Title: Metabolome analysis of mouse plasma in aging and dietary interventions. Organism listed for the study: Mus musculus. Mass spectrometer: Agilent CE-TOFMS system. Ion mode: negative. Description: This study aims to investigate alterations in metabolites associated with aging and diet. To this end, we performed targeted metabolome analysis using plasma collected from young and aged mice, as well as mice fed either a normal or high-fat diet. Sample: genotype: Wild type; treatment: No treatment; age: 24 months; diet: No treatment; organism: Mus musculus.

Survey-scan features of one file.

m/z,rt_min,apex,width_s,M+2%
60.383,19.87,4.8e3,6,-
118.414,19.87,2.0e3,4,-
137.044,19.90,2.0e3,5,-
682.023,19.91,2.1e3,25,-
124.040,19.91,1.8e3,6,-
61.857,19.91,1.4e3,6,-
120.217,19.94,7.5e3,4,-
58.652,19.94,3.9e3,13,-
121.176,19.94,2.5e3,4,-
61.455,19.94,1.8e3,6,-
60.089,19.95,9.9e3,3,-
92.314,19.95,2.9e3,8,-
61.478,19.95,2.0e3,5,-
120.333,19.96,5.2e3,6,-
119.873,20.00,8.3e3,5,-
92.163,20.00,4.9e3,13,-
92.191,20.00,4.5e3,41,-
118.883,20.00,1.6e3,10,-
60.117,20.01,8.8e3,7,-
59.914,20.01,8.0e3,11,-
77.994,20.01,3.0e3,48,-
61.382,20.01,1.9e3,9,-
121.497,20.01,1.8e3,8,-
60.954,20.03,2.6e3,10,-
134.048,20.03,2.2e3,7,-
121.818,20.03,1.5e3,7,-
94.992,20.03,1.5e3,33,-
59.725,20.04,1.2e4,9,-
123.986,20.04,2.0e3,9,-
121.523,20.04,1.8e3,6,-
118.313,20.05,2.3e3,3,-
120.174,20.06,7.7e3,11,-
60.420,20.06,4.8e3,4,-
58.883,20.06,4.2e3,10,-
89.023,20.06,1.5e3,17,-
59.766,20.07,1.1e4,7,-
92.397,20.07,2.2e3,8,-
121.368,20.07,2.0e3,8,-
118.028,20.07,2.0e3,7,-
118.515,20.08,2.0e3,5,-
120.601,20.10,3.5e3,6,-
61.090,20.10,3.4e3,7,-
61.451,20.10,1.9e3,5,-
96.970,20.11,1.7e3,7,-
120.211,20.12,8.1e3,7,-
60.773,20.12,3.1e3,7,-
120.972,20.12,2.4e3,5,-
121.433,20.12,1.9e3,6,-
60.551,20.13,3.8e3,6,-
61.241,20.13,2.4e3,8,-
60.673,20.14,3.3e3,7,-
61.729,20.15,1.6e3,9,-
118.554,20.17,1.8e3,10,-
61.578,20.17,1.8e3,3,-
120.556,20.18,3.7e3,4,-
92.347,20.18,2.6e3,3,-
77.023,20.18,1.8e3,13,-
59.895,20.20,8.8e3,5,-
60.709,20.20,3.2e3,4,-
144.991,20.20,2.0e3,8,-
123.994,20.20,1.9e3,9,-
137.048,20.20,1.9e3,12,-
61.263,20.21,2.2e3,5,-
60.401,20.22,4.7e3,4,-
60.754,20.22,3.0e3,6,-
120.767,20.22,2.9e3,8,-
61.674,20.22,1.6e3,5,-
155.000,20.22,1.5e3,14,-
118.972,20.23,1.8e3,5,-
118.743,20.23,1.7e3,6,-
120.908,20.25,2.7e3,5,-
121.753,20.25,1.5e3,5,-
60.900,20.26,2.7e3,9,-
120.997,20.26,2.4e3,6,-
59.983,20.27,1.4e4,11,-
59.779,20.27,1.1e4,9,-
60.759,20.27,3.1e3,4,-
120.844,20.27,2.9e3,6,-
118.312,20.27,2.0e3,5,-
144.996,20.27,1.7e3,5,-
59.761,20.29,1.1e4,5,-
92.133,20.29,9.2e3,13,-
58.741,20.29,4.5e3,5,-
61.500,20.29,1.8e3,5,-
92.163,20.30,5.0e3,11,-
119.778,20.31,9.8e3,11,-
58.972,20.31,4.5e3,17,-
118.870,20.31,1.6e3,5,-
144.991,20.33,2.1e3,8,-
61.168,20.34,2.5e3,7,-
118.604,20.34,1.8e3,7,-
123.991,20.34,1.8e3,14,-
118.237,20.35,2.0e3,5,-
119.982,20.36,6.6e3,7,-
58.874,20.37,4.1e3,4,-
120.787,20.37,2.9e3,7,-
682.021,20.37,1.9e3,13,-
124.036,20.37,1.7e3,9,-
194.984,20.39,2.1e3,35,-
58.848,20.40,4.2e3,5,-
60.564,20.40,3.6e3,7,-
92.526,20.40,1.7e3,6,-
61.118,20.41,2.7e3,5,-
118.883,20.41,1.7e3,8,-
120.174,20.42,7.9e3,8,-
61.409,20.43,2.0e3,7,-
118.972,20.43,1.8e3,6,-
92.147,20.44,8.6e3,5,-
118.458,20.44,2.1e3,4,-
61.637,20.44,1.6e3,5,-
120.627,20.45,3.4e3,5,-
120.690,20.45,3.2e3,6,-
118.730,20.45,1.7e3,5,-
60.460,20.46,4.2e3,5,-
137.048,20.46,1.9e3,17,-
60.207,20.47,6.5e3,5,-
61.573,20.49,1.8e3,10,-
60.185,20.50,6.9e3,63,-
59.946,20.51,7.9e3,5,-
61.300,20.51,2.1e3,5,-
120.211,20.52,6.7e3,5,-
120.409,20.52,4.6e3,6,-
60.433,20.52,4.4e3,7,-
61.186,20.52,2.4e3,5,-
118.376,20.52,2.0e3,9,-
121.523,20.53,1.9e3,6,-
60.167,20.54,6.8e3,7,-
59.689,20.56,1.3e4,5,-
92.191,20.56,4.1e3,45,-
92.348,20.56,2.5e3,5,-
61.382,20.56,1.9e3,5,-
118.934,20.56,1.9e3,6,-
118.610,20.56,1.8e3,7,-
119.937,20.59,7.2e3,7,-
121.670,20.59,1.6e3,6,-
121.895,20.59,1.5e3,7,-
58.642,20.60,3.7e3,4,-
60.864,20.60,2.9e3,5,-
144.996,20.61,1.7e3,27,-
118.965,20.62,1.9e3,11,-
119.778,20.63,1.0e4,5,-
92.376,20.63,2.2e3,7,-
60.306,20.65,5.6e3,5,-
137.044,20.67,1.7e3,11,-
121.138,20.69,2.9e3,7,-
62.028,20.69,2.4e3,12,-
120.243,20.70,6.0e3,11,-
58.830,20.70,4.5e3,9,-
118.896,20.71,1.6e3,7,-
59.779,20.72,1.1e4,5,-
60.700,20.72,3.2e3,5,-
124.040,20.72,1.6e3,11,-
61.090,20.73,3.3e3,26,-
61.656,20.73,1.7e3,5,-
92.219,20.74,3.6e3,7,-
682.025,20.74,1.7e3,10,-
77.994,20.75,3.3e3,88,-
120.639,20.77,3.7e3,7,-
120.888,20.77,2.8e3,7,-
120.953,20.77,2.7e3,5,-
61.186,20.77,2.3e3,3,-
60.121,20.79,8.7e3,11,-
119.937,20.79,7.4e3,7,-
60.167,20.79,6.9e3,19,-
60.845,20.79,2.8e3,6,-
91.035,20.79,1.5e3,11,-
60.555,20.80,3.7e3,9,-
58.598,20.80,3.5e3,9,-
106.022,20.80,1.8e3,51,-
118.965,20.80,1.8e3,6,-
58.696,20.81,4.1e3,7,-
118.819,20.81,1.7e3,8,-
60.149,20.82,7.2e3,7,-
119.721,20.83,1.1e4,4,-
60.718,20.83,3.2e3,8,-
60.750,20.83,3.0e3,7,-
61.254,20.83,2.2e3,9,-
118.509,20.83,1.9e3,13,-
60.872,20.84,2.7e3,5,-
61.090,20.85,3.2e3,4,-
120.786,20.85,3.0e3,4,-
194.984,20.85,2.1e3,92,-
121.497,20.85,1.9e3,13,-
118.933,20.86,1.9e3,7,-
60.804,20.89,2.8e3,7,-
62.024,20.89,2.2e3,6,-
92.147,20.90,8.8e3,13,-
60.827,20.90,2.7e3,5,-
118.060,20.90,2.1e3,5,-
60.288,20.91,5.5e3,8,-
682.022,20.91,1.9e3,61,-
58.616,20.92,3.7e3,7,-
121.305,20.92,2.3e3,16,-
61.697,20.92,1.6e3,10,-
199.165,20.93,2.8e3,7,-
118.489,20.93,1.9e3,4,-
123.990,20.95,1.8e3,11,-
137.048,20.95,1.7e3,14,-
59.919,20.96,8.0e3,4,-
118.250,20.96,2.2e3,11,-
58.723,20.98,4.3e3,3,-
120.607,20.98,3.6e3,5,-
120.818,20.98,2.8e3,9,-
199.170,20.99,2.6e3,7,-
96.970,20.99,1.8e3,9,-
60.185,21.00,7.1e3,14,-
61.113,21.00,2.8e3,7,-
144.996,21.02,1.6e3,5,-
60.428,21.03,4.5e3,7,-
199.165,21.03,3.0e3,7,-
121.241,21.03,2.2e3,5,-
121.337,21.06,2.1e3,7,-
119.816,21.08,9.2e3,4,-
120.882,21.08,2.7e3,7,-
144.991,21.08,2.1e3,23,-
61.355,21.09,2.0e3,3,-
59.869,21.10,8.8e3,7,-
96.974,21.10,1.7e3,41,-
194.989,21.12,1.8e3,18,-
118.807,21.12,1.7e3,5,-
121.638,21.12,1.6e3,5,-
59.891,21.13,8.8e3,3,-
60.510,21.13,4.0e3,6,-
120.824,21.13,3.1e3,5,-
120.174,21.15,7.7e3,13,-
120.556,21.15,3.8e3,5,-
62.059,21.15,2.1e3,5,-
121.709,21.15,1.7e3,5,-
121.664,21.15,1.6e3,4,-
121.920,21.15,1.5e3,5,-
59.721,21.16,1.2e4,6,-
60.094,21.18,1.0e4,5,-
61.345,21.18,2.0e3,7,-
61.427,21.18,1.9e3,6,-
137.044,21.18,1.5e3,6,-
61.491,21.19,1.8e3,7,-
118.060,21.20,1.9e3,6,-
118.806,21.20,1.9e3,7,-
60.465,21.21,4.3e3,8,-
61.546,21.21,1.7e3,5,-
118.629,21.22,1.9e3,9,-
61.090,21.24,3.2e3,7,-
60.904,21.24,2.9e3,11,-
60.320,21.28,5.1e3,5,-
91.036,21.28,1.7e3,23,-
60.927,21.29,2.5e3,7,-
94.992,21.30,1.5e3,33,-
121.170,21.31,2.8e3,6,-
144.996,21.31,1.9e3,9,-
120.269,21.32,5.8e3,8,-
118.928,21.32,2.0e3,17,-
61.848,21.32,1.4e3,8,-
92.163,21.33,4.8e3,9,-
307.113,21.33,3.0e3,19,-
118.420,21.34,1.9e3,3,-
121.375,21.35,2.0e3,5,-
121.805,21.35,1.5e3,7,-
121.215,21.37,2.4e3,7,-
92.191,21.38,4.5e3,15,-
58.519,21.38,2.5e3,4,-
61.236,21.38,2.3e3,5,-
121.305,21.38,2.2e3,4,-
92.133,21.39,9.1e3,25,-
59.842,21.39,9.1e3,5,-
61.619,21.39,1.7e3,7,-
144.991,21.40,2.1e3,15,-
119.931,21.41,7.3e3,5,-
92.314,21.41,2.7e3,10,-
61.674,21.41,1.6e3,7,-
121.907,21.41,1.4e3,6,-
60.203,21.42,6.3e3,11,-
60.411,21.42,4.8e3,6,-
61.218,21.42,2.3e3,6,-
61.564,21.42,1.7e3,7,-
120.703,21.43,3.2e3,3,-
120.812,21.43,2.9e3,5,-
123.989,21.43,1.9e3,8,-
59.983,21.45,1.3e4,10,-
137.044,21.45,1.8e3,11,-
118.857,21.45,1.7e3,9,-
119.982,21.47,6.5e3,6,-
58.968,21.47,4.4e3,8,-
61.414,21.47,1.8e3,10,-
61.637,21.47,1.6e3,8,-
60.913,21.48,2.6e3,6,-
118.553,21.48,1.9e3,6,-
120.882,21.49,2.7e3,5,-
121.228,21.49,2.3e3,5,-
60.646,21.50,3.3e3,10,-
118.338,21.50,2.0e3,5,-
137.048,21.50,1.8e3,21,-
60.167,21.52,7.1e3,19,-
61.455,21.52,1.8e3,7,-
118.142,21.54,2.1e3,7,-
61.743,21.54,1.5e3,5,-
59.725,21.55,1.2e4,6,-
120.396,21.55,4.8e3,5,-
106.022,21.55,1.8e3,25,-
60.121,21.57,9.3e3,5,-
60.356,21.58,5.1e3,5,-
118.832,21.58,1.7e3,5,-
58.781,21.60,4.3e3,4,-
120.780,21.61,3.0e3,5,-
118.079,21.61,2.1e3,5,-
124.036,21.61,1.8e3,17,-
121.535,21.61,1.8e3,7,-
60.149,21.62,7.3e3,12,-
122.038,21.62,2.8e3,3,-
118.199,21.62,2.2e3,6,-
92.134,21.63,9.0e3,5,-
120.998,21.63,2.6e3,11,-
60.882,21.64,2.7e3,7,-
60.465,21.65,4.3e3,9,-
120.959,21.67,2.4e3,5,-
92.191,21.68,4.1e3,10,-
58.883,21.68,4.0e3,7,-
123.992,21.68,2.0e3,15,-
120.174,21.69,7.5e3,6,-
60.755,21.69,3.0e3,3,-
118.262,21.69,2.0e3,6,-
118.667,21.69,1.9e3,5,-
120.537,21.70,3.7e3,7,-
62.028,21.70,2.4e3,9,-
96.970,21.70,1.7e3,10,-
59.928,21.71,7.7e3,5,-
60.583,21.71,3.7e3,8,-
121.362,21.71,2.0e3,5,-
144.991,21.71,2.0e3,9,-
121.510,21.71,1.9e3,7,-
60.714,21.72,3.3e3,6,-
118.509,21.72,1.9e3,7,-
60.130,21.73,8.6e3,6,-
60.185,21.73,7.0e3,18,-
61.573,21.73,1.8e3,8,-
118.934,21.73,1.7e3,7,-
60.094,21.75,9.8e3,7,-
120.856,21.75,2.8e3,3,-
92.572,21.75,1.5e3,5,-
58.799,21.77,4.2e3,7,-
124.040,21.78,1.7e3,8,-
61.624,21.78,1.6e3,7,-
61.300,21.79,2.2e3,5,-
106.022,21.79,1.8e3,9,-
91.034,21.79,1.6e3,8,-
120.959,21.80,2.5e3,5,-
137.044,21.80,1.6e3,11,-
59.694,21.82,1.3e4,5,-
120.244,21.82,6.1e3,5,-
144.997,21.82,1.8e3,8,-
59.983,21.83,1.3e4,14,-
60.791,21.83,3.0e3,5,-
121.369,21.83,2.0e3,8,-
118.959,21.84,1.9e3,8,-
123.990,21.87,2.0e3,3,-
118.490,21.87,1.9e3,5,-
121.766,21.87,1.5e3,5,-
62.067,21.87,1.5e3,9,-
92.147,21.88,8.8e3,5,-
60.121,21.88,8.8e3,8,-
60.714,21.89,3.2e3,5,-
121.407,21.89,1.9e3,5,-
194.989,21.89,1.9e3,5,-
59.950,21.90,7.4e3,5,-
92.404,21.90,2.3e3,3,-
60.167,21.92,6.9e3,7,-
120.786,21.94,2.9e3,7,-
121.221,21.94,2.3e3,9,-
61.697,21.94,1.6e3,7,-
118.528,21.98,1.9e3,5,-
61.537,21.98,1.7e3,7,-
73.032,21.98,1.4e3,17,-
144.991,21.99,1.9e3,9,-
59.979,22.00,1.4e4,13,-
59.842,22.00,9.3e3,4,-
92.526,22.00,1.7e3,11,-
61.582,22.00,1.7e3,7,-
61.669,22.00,1.6e3,4,-
92.191,22.01,4.3e3,13,-
120.959,22.02,2.6e3,5,-
137.048,22.02,2.0e3,19,-
60.094,22.03,9.6e3,8,-
92.337,22.03,2.7e3,10,-
120.857,22.03,2.7e3,4,-
144.996,22.03,1.6e3,10,-
58.749,22.07,4.2e3,7,-
62.067,22.07,1.6e3,4,-
60.293,22.08,5.7e3,5,-
60.185,22.10,6.7e3,4,-
120.237,22.11,6.5e3,5,-
61.113,22.11,2.7e3,5,-
61.145,22.11,2.6e3,6,-
122.042,22.11,2.6e3,7,-
73.029,22.11,1.5e3,13,-
60.533,22.12,3.8e3,5,-
61.724,22.12,1.5e3,13,-
60.682,22.13,3.3e3,3,-
123.994,22.13,1.9e3,24,-
194.989,22.13,1.8e3,13,-
682.021,22.17,1.8e3,14,-
60.185,22.18,6.9e3,12,-
